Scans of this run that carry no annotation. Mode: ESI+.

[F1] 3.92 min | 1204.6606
m/z: 168.080; Int: 599 | m/z: 251.125; Int: 174 | m/z: 308.151; Int: 149 | m/z: 334.167; Int: 999 | m/z: 335.171; Int: 205 | m/z: 352.179; Int: 881 | m/z: 353.176; Int: 160 | m/z: 408.243; Int: 122 | m/z: 420.181; Int: 120 | m/z: 436.238; Int: 864 | m/z: 437.232; Int: 142 | m/z: 465.266; Int: 138 | m/z: 493.258; Int: 131 | m/z: 519.276; Int: 348 | m/z: 520.278; Int: 210 | m/z: 537.292; Int: 413 | m/z: 538.293; Int: 174 | m/z: 632.363; Int: 930 | m/z: 633.367; Int: 430 | m/z: 650.376; Int: 397 | m/z: 651.375; Int: 268 | m/z: 1087.577; Int: 237

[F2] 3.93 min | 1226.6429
m/z: 168.087; Int: 31 | m/z: 334.163; Int: 25 | m/z: 1041.539; Int: 45 | m/z: 1042.545; Int: 24 | m/z: 1071.109; Int: 23 | m/z: 1109.555; Int: 42 | m/z: 1208.641; Int: 30 | m/z: 1226.639; Int: 999

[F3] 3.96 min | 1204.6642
m/z: 140.081; Int: 116 | m/z: 168.083; Int: 247 | m/z: 169.086; Int: 103 | m/z: 251.128; Int: 99 | m/z: 334.166; Int: 999 | m/z: 335.168; Int: 195 | m/z: 352.175; Int: 546 | m/z: 353.175; Int: 159 | m/z: 436.238; Int: 598 | m/z: 437.240; Int: 113 | m/z: 493.263; Int: 166 | m/z: 519.279; Int: 453 | m/z: 520.288; Int: 111 | m/z: 537.291; Int: 227 | m/z: 606.350; Int: 132 | m/z: 632.367; Int: 705 | m/z: 633.367; Int: 313 | m/z: 650.378; Int: 374 | m/z: 651.382; Int: 280 | m/z: 652.372; Int: 97 | m/z: 1087.584; Int: 161 | m/z: 1088.580; Int: 93

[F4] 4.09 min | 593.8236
m/z: 120.055; Int: 139 | m/z: 140.083; Int: 999 | m/z: 150.069; Int: 612 | m/z: 168.081; Int: 890 | m/z: 169.084; Int: 114 | m/z: 170.076; Int: 448 | m/z: 186.093; Int: 167 | m/z: 215.099; Int: 501 | m/z: 243.099; Int: 204 | m/z: 251.125; Int: 205 | m/z: 295.153; Int: 232 | m/z: 328.191; Int: 109 | m/z: 334.168; Int: 420 | m/z: 335.170; Int: 136 | m/z: 340.183; Int: 115 | m/z: 352.178; Int: 515 | m/z: 418.739; Int: 132 | m/z: 420.182; Int: 111 | m/z: 432.745; Int: 231 | m/z: 433.243; Int: 147 | m/z: 436.236; Int: 210 | m/z: 465.266; Int: 102

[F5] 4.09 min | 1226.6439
m/z: 70.033; Int: 14 | m/z: 90.947; Int: 15 | m/z: 334.165; Int: 19 | m/z: 436.233; Int: 24 | m/z: 1023.521; Int: 30 | m/z: 1024.521; Int: 49 | m/z: 1041.535; Int: 52 | m/z: 1042.532; Int: 48 | m/z: 1109.563; Int: 38 | m/z: 1110.556; Int: 25 | m/z: 1208.201; Int: 15 | m/z: 1208.531; Int: 13 | m/z: 1208.627; Int: 295 | m/z: 1209.637; Int: 140 | m/z: 1209.748; Int: 14 | m/z: 1210.637; Int: 52 | m/z: 1211.646; Int: 61 | m/z: 1226.644; Int: 999

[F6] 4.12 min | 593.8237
m/z: 70.033; Int: 88 | m/z: 120.055; Int: 129 | m/z: 140.084; Int: 751 | m/z: 150.068; Int: 507 | m/z: 168.081; Int: 999 | m/z: 170.077; Int: 357 | m/z: 186.093; Int: 148 | m/z: 215.102; Int: 524 | m/z: 223.127; Int: 157 | m/z: 243.097; Int: 105 | m/z: 251.125; Int: 378 | m/z: 295.154; Int: 260 | m/z: 324.185; Int: 148 | m/z: 334.165; Int: 471 | m/z: 352.178; Int: 525 | m/z: 418.740; Int: 160 | m/z: 420.187; Int: 161 | m/z: 432.741; Int: 366 | m/z: 433.243; Int: 187 | m/z: 436.239; Int: 330 | m/z: 437.239; Int: 127 | m/z: 447.252; Int: 159

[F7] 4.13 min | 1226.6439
m/z: 326.158; Int: 21 | m/z: 357.190; Int: 22 | m/z: 1023.512; Int: 39 | m/z: 1041.534; Int: 70 | m/z: 1042.551; Int: 43 | m/z: 1110.583; Int: 22 | m/z: 1208.635; Int: 235 | m/z: 1209.636; Int: 154 | m/z: 1210.638; Int: 93 | m/z: 1211.633; Int: 27 | m/z: 1226.644; Int: 999

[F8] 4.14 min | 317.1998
m/z: 81.039; Int: 340 | m/z: 91.025; Int: 451 | m/z: 105.042; Int: 948 | m/z: 107.058; Int: 323 | m/z: 119.059; Int: 583 | m/z: 129.046; Int: 944 | m/z: 131.060; Int: 685 | m/z: 133.077; Int: 369 | m/z: 143.062; Int: 562 | m/z: 145.077; Int: 524 | m/z: 147.058; Int: 678 | m/z: 147.094; Int: 387 | m/z: 155.063; Int: 465 | m/z: 157.080; Int: 460 | m/z: 159.096; Int: 300 | m/z: 161.076; Int: 686 | m/z: 161.110; Int: 297 | m/z: 169.080; Int: 571 | m/z: 171.096; Int: 513 | m/z: 173.113; Int: 300 | m/z: 183.097; Int: 316 | m/z: 189.108; Int: 999

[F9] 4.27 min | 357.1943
m/z: 123.056; Int: 66 | m/z: 143.065; Int: 51 | m/z: 161.076; Int: 67 | m/z: 162.898; Int: 55 | m/z: 188.073; Int: 53 | m/z: 202.032; Int: 58 | m/z: 220.913; Int: 56 | m/z: 232.992; Int: 58 | m/z: 355.184; Int: 135 | m/z: 357.194; Int: 999

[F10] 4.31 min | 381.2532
m/z: 134.991; Int: 42 | m/z: 146.087; Int: 56 | m/z: 171.041; Int: 328 | m/z: 172.024; Int: 43 | m/z: 173.057; Int: 116 | m/z: 204.952; Int: 39 | m/z: 211.056; Int: 69 | m/z: 231.038; Int: 42 | m/z: 251.053; Int: 41 | m/z: 263.042; Int: 52 | m/z: 271.088; Int: 58 | m/z: 306.062; Int: 37 | m/z: 325.101; Int: 52 | m/z: 339.185; Int: 75 | m/z: 357.163; Int: 48 | m/z: 361.174; Int: 38 | m/z: 379.180; Int: 91 | m/z: 381.254; Int: 999

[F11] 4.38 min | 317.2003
m/z: 79.023; Int: 304 | m/z: 91.025; Int: 506 | m/z: 93.041; Int: 497 | m/z: 105.042; Int: 484 | m/z: 107.058; Int: 346 | m/z: 117.044; Int: 708 | m/z: 119.060; Int: 323 | m/z: 121.075; Int: 215 | m/z: 129.045; Int: 463 | m/z: 131.061; Int: 999 | m/z: 133.077; Int: 231 | m/z: 135.056; Int: 223 | m/z: 141.046; Int: 208 | m/z: 143.062; Int: 380 | m/z: 145.077; Int: 275 | m/z: 147.057; Int: 176 | m/z: 149.073; Int: 313 | m/z: 155.063; Int: 225 | m/z: 157.079; Int: 280 | m/z: 159.058; Int: 242 | m/z: 169.080; Int: 232 | m/z: 171.096; Int: 192

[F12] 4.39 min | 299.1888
m/z: 91.025; Int: 449 | m/z: 93.041; Int: 295 | m/z: 105.042; Int: 395 | m/z: 107.058; Int: 311 | m/z: 117.043; Int: 634 | m/z: 119.059; Int: 339 | m/z: 129.045; Int: 999 | m/z: 130.050; Int: 244 | m/z: 131.060; Int: 778 | m/z: 133.077; Int: 272 | m/z: 141.047; Int: 379 | m/z: 142.053; Int: 297 | m/z: 143.063; Int: 999 | m/z: 145.077; Int: 564 | m/z: 155.062; Int: 774 | m/z: 157.078; Int: 860 | m/z: 169.079; Int: 582 | m/z: 171.095; Int: 331 | m/z: 173.112; Int: 267 | m/z: 183.097; Int: 648 | m/z: 185.113; Int: 442 | m/z: 299.188; Int: 482

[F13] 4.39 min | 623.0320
m/z: 287.936; Int: 35 | m/z: 289.931; Int: 57 | m/z: 331.944; Int: 72 | m/z: 351.950; Int: 59 | m/z: 353.947; Int: 38 | m/z: 393.963; Int: 171 | m/z: 413.969; Int: 101 | m/z: 415.966; Int: 111 | m/z: 455.982; Int: 160 | m/z: 457.978; Int: 49 | m/z: 475.989; Int: 186 | m/z: 477.984; Int: 279 | m/z: 478.983; Int: 46 | m/z: 540.003; Int: 802 | m/z: 541.008; Int: 79 | m/z: 558.015; Int: 282 | m/z: 623.031; Int: 999

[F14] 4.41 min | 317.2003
m/z: 79.024; Int: 174 | m/z: 91.025; Int: 489 | m/z: 93.041; Int: 501 | m/z: 105.043; Int: 384 | m/z: 107.058; Int: 375 | m/z: 117.044; Int: 392 | m/z: 119.060; Int: 466 | m/z: 129.046; Int: 235 | m/z: 131.061; Int: 999 | m/z: 133.077; Int: 346 | m/z: 141.046; Int: 170 | m/z: 143.062; Int: 368 | m/z: 145.078; Int: 322 | m/z: 147.057; Int: 186 | m/z: 149.073; Int: 375 | m/z: 155.063; Int: 301 | m/z: 157.079; Int: 287 | m/z: 159.061; Int: 198 | m/z: 159.095; Int: 198 | m/z: 169.079; Int: 332 | m/z: 171.096; Int: 301 | m/z: 195.098; Int: 196

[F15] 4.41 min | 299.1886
m/z: 93.040; Int: 207 | m/z: 105.042; Int: 411 | m/z: 115.029; Int: 201 | m/z: 117.043; Int: 215 | m/z: 119.060; Int: 458 | m/z: 128.037; Int: 229 | m/z: 129.045; Int: 999 | m/z: 131.061; Int: 466 | m/z: 133.076; Int: 296 | m/z: 141.045; Int: 502 | m/z: 142.053; Int: 253 | m/z: 143.062; Int: 740 | m/z: 144.064; Int: 191 | m/z: 145.076; Int: 381 | m/z: 155.064; Int: 473 | m/z: 157.077; Int: 668 | m/z: 159.097; Int: 231 | m/z: 169.079; Int: 318 | m/z: 171.095; Int: 699 | m/z: 197.114; Int: 229 | m/z: 284.281; Int: 492 | m/z: 299.187; Int: 290

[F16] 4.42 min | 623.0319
m/z: 289.931; Int: 64 | m/z: 331.942; Int: 70 | m/z: 351.950; Int: 51 | m/z: 357.195; Int: 73 | m/z: 393.963; Int: 167 | m/z: 395.960; Int: 36 | m/z: 413.970; Int: 99 | m/z: 415.966; Int: 99 | m/z: 455.984; Int: 160 | m/z: 457.978; Int: 40 | m/z: 475.989; Int: 166 | m/z: 477.986; Int: 280 | m/z: 540.004; Int: 799 | m/z: 541.006; Int: 89 | m/z: 558.016; Int: 278 | m/z: 623.032; Int: 999

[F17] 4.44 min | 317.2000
m/z: 79.024; Int: 208 | m/z: 91.025; Int: 454 | m/z: 93.041; Int: 340 | m/z: 105.042; Int: 400 | m/z: 107.058; Int: 270 | m/z: 117.044; Int: 435 | m/z: 119.059; Int: 341 | m/z: 121.075; Int: 209 | m/z: 129.045; Int: 358 | m/z: 131.061; Int: 999 | m/z: 133.042; Int: 160 | m/z: 133.076; Int: 212 | m/z: 141.045; Int: 185 | m/z: 143.062; Int: 282 | m/z: 145.042; Int: 176 | m/z: 145.078; Int: 287 | m/z: 149.074; Int: 353 | m/z: 157.080; Int: 270 | m/z: 159.058; Int: 310 | m/z: 169.080; Int: 242 | m/z: 171.096; Int: 206 | m/z: 183.098; Int: 157

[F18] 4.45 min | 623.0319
m/z: 269.924; Int: 38 | m/z: 289.931; Int: 53 | m/z: 331.945; Int: 83 | m/z: 351.951; Int: 64 | m/z: 357.195; Int: 203 | m/z: 358.198; Int: 48 | m/z: 393.963; Int: 145 | m/z: 413.971; Int: 86 | m/z: 415.967; Int: 86 | m/z: 455.981; Int: 137 | m/z: 457.978; Int: 44 | m/z: 475.990; Int: 151 | m/z: 477.986; Int: 303 | m/z: 478.983; Int: 37 | m/z: 540.003; Int: 817 | m/z: 541.008; Int: 87 | m/z: 558.015; Int: 275 | m/z: 623.031; Int: 999

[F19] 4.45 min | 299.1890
m/z: 91.025; Int: 483 | m/z: 93.041; Int: 326 | m/z: 105.042; Int: 542 | m/z: 117.043; Int: 431 | m/z: 119.059; Int: 306 | m/z: 128.039; Int: 296 | m/z: 129.045; Int: 999 | m/z: 131.061; Int: 425 | m/z: 141.047; Int: 490 | m/z: 142.055; Int: 354 | m/z: 143.062; Int: 712 | m/z: 145.079; Int: 490 | m/z: 149.074; Int: 239 | m/z: 155.063; Int: 566 | m/z: 157.078; Int: 528 | m/z: 169.080; Int: 638 | m/z: 171.097; Int: 479 | m/z: 181.083; Int: 314 | m/z: 183.096; Int: 410 | m/z: 185.112; Int: 298 | m/z: 197.114; Int: 421 | m/z: 299.189; Int: 539

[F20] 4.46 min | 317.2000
m/z: 91.025; Int: 637 | m/z: 93.041; Int: 466 | m/z: 105.043; Int: 475 | m/z: 107.022; Int: 292 | m/z: 107.059; Int: 417 | m/z: 117.044; Int: 778 | m/z: 119.060; Int: 579 | m/z: 129.046; Int: 288 | m/z: 131.061; Int: 999 | m/z: 133.076; Int: 333 | m/z: 135.055; Int: 235 | m/z: 141.047; Int: 299 | m/z: 143.061; Int: 370 | m/z: 145.077; Int: 347 | m/z: 149.073; Int: 356 | m/z: 157.079; Int: 420 | m/z: 159.059; Int: 328 | m/z: 159.095; Int: 344 | m/z: 161.075; Int: 235 | m/z: 169.080; Int: 310 | m/z: 171.095; Int: 396 | m/z: 183.096; Int: 235

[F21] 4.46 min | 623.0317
m/z: 289.931; Int: 51 | m/z: 331.944; Int: 78 | m/z: 351.951; Int: 54 | m/z: 393.964; Int: 179 | m/z: 413.971; Int: 114 | m/z: 415.966; Int: 102 | m/z: 455.982; Int: 153 | m/z: 457.978; Int: 48 | m/z: 475.990; Int: 184 | m/z: 477.985; Int: 303 | m/z: 540.003; Int: 791 | m/z: 541.007; Int: 94 | m/z: 558.015; Int: 297 | m/z: 623.032; Int: 999

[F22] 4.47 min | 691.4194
m/z: 253.066; Int: 20 | m/z: 339.186; Int: 20 | m/z: 353.166; Int: 36 | m/z: 357.195; Int: 999 | m/z: 358.196; Int: 182 | m/z: 359.211; Int: 218 | m/z: 360.218; Int: 23 | m/z: 373.214; Int: 26 | m/z: 379.175; Int: 37 | m/z: 380.183; Int: 30 | m/z: 391.173; Int: 24

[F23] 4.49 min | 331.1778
m/z: 81.039; Int: 107 | m/z: 91.024; Int: 110 | m/z: 97.941; Int: 140 | m/z: 105.041; Int: 212 | m/z: 117.044; Int: 146 | m/z: 133.077; Int: 185 | m/z: 142.980; Int: 96 | m/z: 143.061; Int: 110 | m/z: 145.079; Int: 99 | m/z: 146.975; Int: 129 | m/z: 147.059; Int: 119 | m/z: 157.077; Int: 92 | m/z: 161.007; Int: 88 | m/z: 192.024; Int: 89 | m/z: 197.031; Int: 95 | m/z: 199.042; Int: 108 | m/z: 203.020; Int: 170 | m/z: 215.041; Int: 114 | m/z: 261.065; Int: 283 | m/z: 313.135; Int: 999 | m/z: 314.140; Int: 197 | m/z: 331.176; Int: 865

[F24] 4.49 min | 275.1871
m/z: 79.024; Int: 165 | m/z: 81.040; Int: 136 | m/z: 91.025; Int: 997 | m/z: 93.041; Int: 279 | m/z: 95.058; Int: 236 | m/z: 105.042; Int: 999 | m/z: 107.058; Int: 212 | m/z: 117.044; Int: 351 | m/z: 119.059; Int: 862 | m/z: 121.075; Int: 129 | m/z: 129.045; Int: 163 | m/z: 131.061; Int: 606 | m/z: 133.077; Int: 438 | m/z: 143.062; Int: 168 | m/z: 145.078; Int: 433 | m/z: 147.093; Int: 385 | m/z: 157.079; Int: 173 | m/z: 159.095; Int: 314 | m/z: 161.109; Int: 253 | m/z: 169.082; Int: 122 | m/z: 173.112; Int: 208 | m/z: 275.187; Int: 232

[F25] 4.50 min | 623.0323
m/z: 289.929; Int: 38 | m/z: 331.148; Int: 47 | m/z: 331.943; Int: 67 | m/z: 351.951; Int: 56 | m/z: 353.947; Int: 38 | m/z: 393.963; Int: 155 | m/z: 413.970; Int: 83 | m/z: 415.966; Int: 103 | m/z: 455.982; Int: 146 | m/z: 457.979; Int: 41 | m/z: 475.989; Int: 160 | m/z: 477.984; Int: 241 | m/z: 540.004; Int: 758 | m/z: 541.008; Int: 82 | m/z: 558.015; Int: 215 | m/z: 623.032; Int: 999

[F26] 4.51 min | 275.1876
m/z: 79.024; Int: 368 | m/z: 81.039; Int: 317 | m/z: 91.025; Int: 763 | m/z: 93.041; Int: 396 | m/z: 95.057; Int: 296 | m/z: 105.042; Int: 999 | m/z: 107.058; Int: 266 | m/z: 117.044; Int: 486 | m/z: 119.060; Int: 766 | m/z: 121.073; Int: 216 | m/z: 129.045; Int: 330 | m/z: 131.061; Int: 910 | m/z: 133.076; Int: 737 | m/z: 137.035; Int: 325 | m/z: 145.077; Int: 590 | m/z: 147.093; Int: 332 | m/z: 157.079; Int: 215 | m/z: 159.096; Int: 363 | m/z: 161.111; Int: 287 | m/z: 169.081; Int: 269 | m/z: 173.113; Int: 212 | m/z: 275.187; Int: 278

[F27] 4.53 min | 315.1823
m/z: 91.026; Int: 311 | m/z: 95.056; Int: 290 | m/z: 105.043; Int: 425 | m/z: 107.059; Int: 320 | m/z: 117.044; Int: 249 | m/z: 119.059; Int: 514 | m/z: 131.060; Int: 750 | m/z: 133.077; Int: 818 | m/z: 134.072; Int: 999 | m/z: 145.078; Int: 361 | m/z: 147.093; Int: 358 | m/z: 155.063; Int: 223 | m/z: 157.080; Int: 296 | m/z: 159.057; Int: 182 | m/z: 159.095; Int: 356 | m/z: 169.079; Int: 207 | m/z: 171.096; Int: 264 | m/z: 173.111; Int: 232 | m/z: 175.091; Int: 272 | m/z: 177.070; Int: 226 | m/z: 183.097; Int: 366 | m/z: 275.187; Int: 774

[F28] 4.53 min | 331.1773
m/z: 91.025; Int: 61 | m/z: 93.040; Int: 122 | m/z: 110.949; Int: 75 | m/z: 117.043; Int: 107 | m/z: 119.058; Int: 142 | m/z: 133.077; Int: 83 | m/z: 135.055; Int: 68 | m/z: 147.978; Int: 89 | m/z: 159.011; Int: 77 | m/z: 187.004; Int: 71 | m/z: 189.038; Int: 103 | m/z: 210.039; Int: 121 | m/z: 221.067; Int: 72 | m/z: 223.048; Int: 115 | m/z: 225.144; Int: 72 | m/z: 228.046; Int: 63 | m/z: 241.059; Int: 119 | m/z: 279.075; Int: 88 | m/z: 313.135; Int: 999 | m/z: 314.140; Int: 159 | m/z: 315.141; Int: 91 | m/z: 329.135; Int: 78

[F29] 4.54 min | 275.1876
m/z: 79.022; Int: 161 | m/z: 81.040; Int: 194 | m/z: 91.025; Int: 616 | m/z: 93.041; Int: 324 | m/z: 95.056; Int: 151 | m/z: 105.042; Int: 999 | m/z: 107.059; Int: 347 | m/z: 117.043; Int: 317 | m/z: 119.060; Int: 559 | m/z: 121.075; Int: 221 | m/z: 131.061; Int: 495 | m/z: 133.076; Int: 750 | m/z: 143.062; Int: 160 | m/z: 145.078; Int: 300 | m/z: 147.095; Int: 440 | m/z: 157.081; Int: 168 | m/z: 159.096; Int: 257 | m/z: 161.112; Int: 199 | m/z: 169.080; Int: 132 | m/z: 171.097; Int: 124 | m/z: 173.113; Int: 230 | m/z: 275.186; Int: 164

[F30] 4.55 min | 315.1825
m/z: 91.025; Int: 382 | m/z: 93.041; Int: 240 | m/z: 105.043; Int: 400 | m/z: 107.058; Int: 422 | m/z: 117.044; Int: 272 | m/z: 119.059; Int: 593 | m/z: 129.045; Int: 310 | m/z: 133.077; Int: 999 | m/z: 134.074; Int: 645 | m/z: 143.063; Int: 326 | m/z: 145.078; Int: 478 | m/z: 147.093; Int: 280 | m/z: 157.078; Int: 423 | m/z: 159.059; Int: 240 | m/z: 159.097; Int: 225 | m/z: 161.075; Int: 280 | m/z: 173.112; Int: 265 | m/z: 187.091; Int: 240 | m/z: 211.133; Int: 267 | m/z: 225.028; Int: 268 | m/z: 271.108; Int: 324 | m/z: 275.186; Int: 408

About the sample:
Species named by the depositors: Rivulariaceae
Acquired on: maXis
Preparation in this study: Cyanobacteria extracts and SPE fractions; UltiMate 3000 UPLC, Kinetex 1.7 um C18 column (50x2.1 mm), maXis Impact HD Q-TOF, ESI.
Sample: method: C18 reversed phase LC-MS/MS, maXis Q-TOF, ESI
Study: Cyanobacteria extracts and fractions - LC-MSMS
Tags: Rivulariaceae, Cyanobacteria
Accession: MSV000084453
